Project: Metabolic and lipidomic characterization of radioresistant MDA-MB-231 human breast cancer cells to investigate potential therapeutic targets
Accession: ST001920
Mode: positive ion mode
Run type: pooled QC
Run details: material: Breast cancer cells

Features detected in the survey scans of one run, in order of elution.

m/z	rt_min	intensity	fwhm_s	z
1073.3	0.91	1.7e4	1	-
1085.6	0.91	1.7e4	3	-
625.2	0.91	2.5e4	2	-
608.0	0.91	2.4e4	5	-
564.1	0.91	2.3e4	4	-
1072.7	0.91	2.1e4	4	-
747.7	0.91	1.9e4	3	-
1069.0	0.91	1.7e4	2	-
895.3	0.91	2.8e4	2	-
810.6	0.91	2.6e4	3	-
833.7	0.91	2.5e4	7	-
733.7	0.91	2.3e4	1	-
628.1	0.91	2.2e4	7	-
1169.2	0.91	1.9e4	7	-
680.2	0.91	1.9e4	5	1
685.9	0.91	1.9e4	1	-
824.4	0.91	1.9e4	2	-
806.3	0.91	1.7e4	5	-
688.2	0.91	1.7e4	1	-
791.6	0.91	1.7e4	1	-
896.1	0.91	3.5e4	3	-
768.5	0.91	3.1e4	3	-
769.3	0.91	2.8e4	2	-
685.1	0.91	2.6e4	4	-
808.9	0.91	2.6e4	7	-
894.9	0.91	2.5e4	1	-
522.4	0.91	2.3e4	11	-
792.4	0.91	2.1e4	10	-
797.2	0.91	2.1e4	2	-
829.3	0.91	2.0e4	3	1
775.2	0.92	2.2e4	5	-
779.3	0.92	1.7e4	2	-
564.7	0.92	1.7e4	8	-
733.5	0.92	3.6e4	10	-
790.3	0.92	2.7e4	6	-
774.8	0.92	2.5e4	3	-
825.0	0.92	2.2e4	6	-
798.0	0.92	1.9e4	11	-
609.8	0.92	2.5e4	3	-
532.2	0.92	3.3e4	2	-
762.5	0.92	3.0e4	5	-
576.4	0.92	2.7e4	4	-
1036.5	0.92	2.1e4	17	1
686.6	0.92	1.8e4	2	-
600.0	0.92	1.7e4	3	-
1036.7	0.93	2.9e4	6	1
532.2	0.93	3.1e4	4	-
775.1	0.93	2.6e4	5	-
576.0	0.93	2.3e4	2	-
832.3	0.93	2.1e4	3	-
671.1	0.93	2.0e4	3	-
533.2	0.93	1.9e4	2	-
833.9	0.93	2.8e4	5	-
799.1	0.93	2.1e4	9	-
784.2	0.93	2.0e4	2	-
812.5	0.93	2.0e4	9	-
684.0	0.93	1.8e4	4	-
808.1	0.94	2.1e4	3	-
615.3	0.94	1.9e4	2	-
614.4	0.94	1.7e4	2	-
576.7	0.94	3.3e4	6	-
686.1	0.94	1.9e4	9	-
785.3	0.94	3.2e4	11	-
598.6	0.94	2.5e4	4	-
616.9	0.94	1.9e4	5	-
826.3	0.94	1.8e4	2	-
735.6	0.94	1.8e4	9	-
782.8	0.94	3.2e4	4	-
808.5	0.94	2.4e4	4	-
718.5	0.94	2.3e4	4	-
1167.9	0.94	2.1e4	3	1
1015.3	0.94	1.7e4	9	-
613.2	0.94	3.0e4	3	-
706.5	0.94	2.2e4	3	1
686.0	0.94	2.0e4	8	-
843.0	0.94	2.0e4	8	-
523.2	0.94	1.8e4	7	-
633.3	0.94	1.8e4	1	-
778.5	0.94	1.7e4	1	-
612.9	0.95	3.0e4	6	-
721.4	0.95	2.6e4	4	-
773.6	0.95	2.6e4	2	-
810.4	0.95	2.4e4	6	-
796.0	0.95	2.2e4	19	-
600.4	0.95	1.9e4	9	-
509.0	0.95	1.9e4	1	-
642.7	0.95	1.8e4	2	-
821.6	0.95	1.8e4	4	-
580.0	0.95	1.7e4	2	-
594.6	0.95	3.4e4	4	-
746.5	0.95	3.0e4	9	-
776.6	0.95	2.6e4	5	-
598.8	0.95	2.3e4	7	-
734.0	0.95	2.1e4	5	-
623.1	0.95	2.0e4	1	-
623.4	0.95	2.0e4	14	-
504.6	0.95	1.9e4	4	-
623.9	0.95	1.7e4	6	-
703.6	0.95	2.4e4	5	-
834.6	0.95	2.3e4	12	-
810.9	0.95	2.3e4	4	1
734.7	0.95	2.3e4	2	-
1034.1	0.95	2.1e4	6	-
748.3	0.95	2.1e4	10	-
633.0	0.95	1.9e4	3	-
730.5	0.95	1.9e4	6	-
766.4	0.95	1.8e4	3	-
617.1	0.95	1.8e4	3	-
1034.8	0.95	2.2e4	1	-
1007.4	0.95	2.1e4	5	-
1070.7	0.95	1.9e4	5	-
590.7	0.95	1.8e4	5	-
789.8	0.95	2.5e4	8	-
835.5	0.95	2.1e4	13	-
815.1	0.96	2.6e4	11	-
608.1	0.96	2.5e4	1	-
641.9	0.96	1.8e4	6	-
685.5	0.96	1.8e4	3	-
895.2	0.96	2.3e4	2	-
564.2	0.96	2.2e4	4	-
614.6	0.96	2.0e4	4	-
613.0	0.96	2.4e4	5	-
809.3	0.96	2.1e4	3	-
840.9	0.96	2.1e4	4	-
707.6	0.96	2.0e4	7	-
523.5	0.96	2.2e4	2	1
1037.0	0.96	2.2e4	2	-
983.4	0.96	2.2e4	2	-
480.6	0.96	2.0e4	3	-
1038.6	0.96	2.0e4	2	-
1033.7	0.96	1.8e4	9	-
537.2	0.96	1.8e4	5	-
762.1	0.96	2.8e4	4	-
622.7	0.96	2.2e4	7	-
599.8	0.96	1.8e4	5	-
794.8	0.96	1.7e4	1	-
1009.7	0.97	3.4e4	11	-
823.5	0.97	2.3e4	10	-
828.5	0.97	2.2e4	7	-
796.7	0.97	2.1e4	8	-
485.0	0.97	1.9e4	7	-
895.1	0.97	2.1e4	4	-
747.0	0.97	2.0e4	1	-
704.9	0.97	1.9e4	1	-
773.7	0.97	1.8e4	4	-
733.3	0.97	3.1e4	4	-
768.3	0.97	2.3e4	4	-
797.4	0.97	2.2e4	9	-
631.4	0.97	1.8e4	2	-
706.5	0.97	2.9e4	2	-
824.8	0.97	2.1e4	1	-
1168.5	0.97	2.0e4	4	-
823.0	0.97	2.8e4	6	1
807.8	0.97	2.1e4	1	-
580.8	0.97	1.8e4	3	-
565.2	0.97	1.8e4	6	-
590.7	0.98	2.4e4	5	1
611.4	0.98	2.3e4	1	-
811.5	0.98	2.1e4	2	-
628.9	0.98	2.1e4	2	-
774.2	0.98	2.1e4	5	-
783.8	0.98	1.9e4	7	-
1037.3	0.98	3.0e4	2	-
562.8	0.98	2.6e4	1	-
831.6	0.98	2.1e4	12	-
813.2	0.98	2.1e4	5	-
704.3	0.98	2.1e4	2	-
1008.6	0.98	2.0e4	5	-
816.7	0.98	2.9e4	1	-
794.5	0.98	2.8e4	4	-
798.8	0.98	2.5e4	2	-
718.5	0.98	2.4e4	2	-
685.0	0.98	2.2e4	3	-
606.9	0.98	2.1e4	18	-
809.0	0.98	2.0e4	6	-
704.0	0.99	2.6e4	8	-
782.6	0.99	3.4e4	9	-
733.7	0.99	2.3e4	1	-
816.9	0.99	3.4e4	3	-
508.7	0.99	2.6e4	7	-
783.0	0.99	1.9e4	2	-
616.7	0.99	1.8e4	2	-
1039.0	0.99	1.8e4	4	-
590.9	0.99	1.7e4	1	-
625.6	0.99	2.0e4	2	-
815.7	0.99	2.0e4	2	-
591.1	0.99	2.0e4	4	-
640.9	0.99	2.0e4	9	-
706.7	0.99	1.8e4	4	-
735.0	0.99	1.7e4	1	-
610.4	1.00	3.0e4	1	-
768.5	1.00	2.6e4	13	-
794.7	1.00	2.2e4	2	-
523.1	1.00	2.0e4	2	-
613.8	1.00	1.9e4	8	-
623.9	1.00	1.8e4	5	-
623.1	1.00	1.8e4	5	-
532.2	1.00	3.1e4	1	1
821.3	1.00	2.5e4	5	-
808.5	1.00	2.1e4	3	-
810.4	1.00	2.0e4	10	-
670.4	1.00	1.9e4	6	-
784.9	1.00	3.4e4	9	-
595.6	1.00	2.7e4	8	1
484.9	1.00	2.2e4	5	-
809.6	1.00	2.0e4	8	-
824.7	1.00	1.7e4	1	-
610.5	1.00	3.5e4	20	-
600.5	1.00	2.4e4	2	-
592.1	1.00	2.3e4	7	-
616.8	1.00	2.2e4	1	-
775.2	1.00	2.1e4	2	-
1038.2	1.00	1.8e4	5	-
616.9	1.00	1.8e4	10	-
750.4	1.00	1.7e4	3	-
790.3	1.00	2.3e4	6	-
703.4	1.00	2.2e4	11	-
1086.5	1.00	2.2e4	2	-
848.4	1.00	1.9e4	3	1
757.8	1.00	1.9e4	5	-
585.0	1.00	1.9e4	8	-
766.4	1.00	1.7e4	4	-
734.5	1.01	2.7e4	6	-
608.1	1.01	2.6e4	12	-
815.0	1.01	2.4e4	7	-
774.6	1.01	2.4e4	2	1
599.2	1.01	2.2e4	4	-
612.4	1.01	2.2e4	6	-
806.3	1.01	2.1e4	7	-
1042.9	1.01	1.9e4	2	-
780.5	1.01	1.8e4	5	-
608.9	1.01	3.7e4	12	-
720.7	1.01	2.9e4	1	-
578.2	1.01	2.8e4	3	-
564.3	1.01	2.6e4	4	-
986.4	1.01	2.6e4	8	-
825.3	1.01	2.2e4	5	-
575.8	1.01	2.0e4	5	-
783.3	1.01	2.0e4	3	-
831.5	1.01	1.9e4	6	-
772.5	1.01	1.8e4	5	-
1009.5	1.01	3.6e4	8	-
608.6	1.01	2.9e4	7	-
532.1	1.01	2.7e4	1	-
627.2	1.01	2.7e4	7	-
815.8	1.01	2.5e4	3	-
1035.4	1.01	2.1e4	2	-
1039.3	1.01	2.0e4	5	1
732.8	1.01	3.7e4	2	-
704.5	1.01	3.1e4	2	-
762.6	1.01	3.1e4	5	-
985.3	1.01	2.6e4	3	-
744.4	1.01	2.1e4	11	-
747.4	1.01	2.0e4	8	-
640.0	1.01	1.8e4	4	-
1056.3	1.01	1.8e4	6	-
761.9	1.02	3.7e4	1	-
532.2	1.02	3.6e4	7	-
805.1	1.02	3.3e4	9	-
896.5	1.02	3.0e4	9	-
576.6	1.02	2.9e4	13	-
625.0	1.02	2.6e4	4	-
817.4	1.02	2.5e4	1	-
832.9	1.02	2.4e4	11	-
822.9	1.02	2.4e4	2	-
1035.6	1.02	2.2e4	5	-
684.1	1.02	2.2e4	6	-
504.6	1.02	1.8e4	5	-
825.8	1.02	1.7e4	5	-
844.7	1.02	1.7e4	2	-
792.5	1.02	2.4e4	6	1
592.1	1.02	2.0e4	8	-
537.0	1.02	1.9e4	8	-
745.3	1.02	1.8e4	3	-
615.0	1.02	2.7e4	6	-
706.5	1.02	2.3e4	3	-
775.5	1.02	2.2e4	4	1
687.2	1.02	1.9e4	3	-
846.6	1.02	1.8e4	1	-
1042.3	1.02	1.7e4	10	-
600.4	1.02	1.7e4	7	-
613.0	1.02	2.9e4	4	-
895.2	1.02	2.6e4	6	-
776.2	1.02	1.9e4	8	-
578.9	1.02	3.7e4	7	-
592.5	1.02	2.8e4	6	-
1169.4	1.02	2.6e4	6	-
579.5	1.02	2.4e4	4	-
718.5	1.02	2.0e4	7	-
773.2	1.02	2.0e4	4	-
777.4	1.02	1.9e4	13	-
687.7	1.02	1.9e4	5	-
1015.6	1.02	1.8e4	2	-
746.5	1.03	3.1e4	8	-
611.8	1.03	2.9e4	9	-
733.7	1.03	2.6e4	1	-
1014.2	1.03	2.3e4	2	-
835.1	1.03	2.2e4	8	-
641.0	1.03	2.0e4	21	-
826.2	1.03	1.8e4	6	-
733.0	1.03	1.7e4	1	-
1010.3	1.03	3.3e4	2	-
895.9	1.03	2.7e4	2	-
772.6	1.03	2.2e4	12	-
812.8	1.03	1.7e4	9	-
818.1	1.03	3.3e4	4	-
784.3	1.03	2.7e4	3	-
826.5	1.03	1.9e4	13	-
780.5	1.03	1.7e4	7	1
808.6	1.03	2.5e4	4	-
799.6	1.03	2.3e4	6	-
687.2	1.03	2.2e4	6	-
676.3	1.03	2.0e4	3	-
836.4	1.03	1.9e4	1	-
1038.5	1.03	1.9e4	4	-
785.6	1.03	3.6e4	4	-
593.1	1.03	2.9e4	5	-
797.6	1.03	1.9e4	3	-
805.6	1.03	1.8e4	3	-
612.1	1.04	2.7e4	8	-
833.9	1.04	2.4e4	3	-
836.1	1.04	1.7e4	4	-
577.6	1.04	2.7e4	10	-
598.9	1.04	2.6e4	2	-
576.1	1.04	2.5e4	2	-
613.1	1.04	2.4e4	5	-
748.5	1.04	1.9e4	10	-
592.9	1.04	3.2e4	14	-
816.7	1.04	3.2e4	8	-
813.5	1.04	2.2e4	3	-
1039.4	1.04	2.1e4	4	-
798.2	1.04	1.8e4	1	-
759.0	1.04	3.7e4	11	-
805.8	1.04	3.0e4	2	-
782.7	1.04	2.2e4	1	-
986.1	1.04	2.1e4	4	-
626.5	1.04	2.0e4	2	-
687.6	1.04	1.9e4	3	-
795.3	1.04	1.8e4	10	-
624.9	1.05	2.4e4	7	-
564.8	1.05	2.0e4	1	-
762.5	1.05	3.2e4	5	-
508.6	1.05	3.1e4	7	-
834.4	1.05	2.4e4	10	1
615.4	1.05	2.1e4	2	-
823.0	1.05	1.9e4	2	-
734.5	1.05	3.1e4	4	-
611.3	1.05	3.0e4	2	-
562.7	1.05	2.7e4	4	-
704.4	1.05	2.4e4	15	-
522.8	1.05	2.4e4	12	-
565.1	1.05	2.1e4	9	-
1014.4	1.05	2.4e4	1	-
986.6	1.05	2.2e4	3	-
1168.4	1.05	2.2e4	4	-
796.5	1.05	2.2e4	10	-
704.7	1.05	2.0e4	2	-
706.8	1.05	1.9e4	1	-
523.0	1.05	1.9e4	1	-
1033.9	1.05	1.9e4	2	-
721.7	1.05	1.8e4	4	-
480.7	1.05	1.7e4	5	-
1014.4	1.06	3.0e4	6	-
820.5	1.06	2.9e4	6	-
626.8	1.06	2.8e4	14	-
685.1	1.06	2.2e4	13	-
775.1	1.06	2.2e4	7	-
777.0	1.06	2.0e4	12	-
806.2	1.06	1.9e4	9	-
840.5	1.06	1.8e4	1	-
746.4	1.06	3.4e4	6	-
509.0	1.06	2.2e4	2	-
684.1	1.06	2.1e4	3	-
537.3	1.06	1.9e4	5	-
1035.2	1.06	2.2e4	3	-
826.4	1.06	1.7e4	2	-
508.3	1.06	1.7e4	2	-
759.9	1.06	3.5e4	1	-
825.0	1.06	2.2e4	4	-
1041.2	1.06	1.9e4	9	-
823.5	1.06	1.8e4	6	-
804.8	1.07	2.9e4	2	-
944.0	1.07	2.0e4	12	1
686.1	1.07	1.9e4	5	-
1056.3	1.07	1.7e4	5	-
758.1	1.07	3.2e4	2	-
627.1	1.07	2.7e4	8	-
798.9	1.07	2.4e4	18	-
837.1	1.07	2.4e4	1	-
625.0	1.07	2.3e4	8	-
896.9	1.07	2.1e4	3	1
522.6	1.07	1.9e4	1	-
563.9	1.07	1.9e4	1	-
590.8	1.07	1.9e4	8	-
671.1	1.07	1.7e4	1	-
795.6	1.07	2.2e4	4	-
532.4	1.07	1.8e4	2	-
610.0	1.07	3.7e4	4	-
613.0	1.07	2.5e4	5	-
1033.5	1.07	2.2e4	3	-
